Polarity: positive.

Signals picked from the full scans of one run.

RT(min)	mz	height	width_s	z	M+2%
0.19	140.953	4.6e1	7	-	-
0.34	186.984	1.0e2	15	-	-
0.41	142.995	6.9e1	21	-	-
0.43	137.967	5.0e1	30	-	-
0.43	182.967	4.5e1	19	-	-
0.44	141.992	4.6e1	21	-	-
0.46	140.955	6.4e1	14	-	-
0.53	141.962	7.1e1	13	-	-
0.56	117.963	6.5e1	10	-	-
0.60	186.974	1.1e2	11	-	-
0.60	125.968	4.1e1	16	-	-
0.71	198.943	3.7e2	4	-	-
0.71	182.965	3.2e2	4	-	-
0.71	112.010	2.5e2	4	-	-
0.71	111.014	2.2e2	4	-	-
0.71	140.965	2.2e2	4	-	-
0.71	213.920	1.4e2	6	-	-
0.71	149.956	1.3e2	4	-	-
0.71	128.023	1.1e2	4	-	-
0.71	183.967	1.1e2	4	-	-
0.71	151.039	9.9e1	3	-	-
0.71	224.993	8.7e1	4	-	-
0.71	114.990	8.1e1	4	-	-
0.71	151.955	7.3e1	7	-	-
0.71	112.972	6.6e1	4	-	-
0.73	107.962	4.1e1	4	-	-
0.82	105.115	1.5e2	4	-	-
0.82	175.121	1.4e2	4	-	-
0.83	147.076	1.4e3	3	-	-
0.83	184.074	7.0e2	3	-	-
0.83	134.050	1.3e2	3	-	-
0.83	101.073	5.7e1	3	-	-
0.85	104.071	4.6e2	3	-	-
0.85	120.066	3.1e2	4	-	-
0.85	102.057	2.1e2	4	-	-
0.92	203.974	3.8e1	4	-	-
0.94	381.083	3.7e2	4	-	-
0.94	325.115	2.3e2	4	-	-
0.94	462.041	1.8e2	5	-	-
0.94	445.049	1.3e2	5	-	-
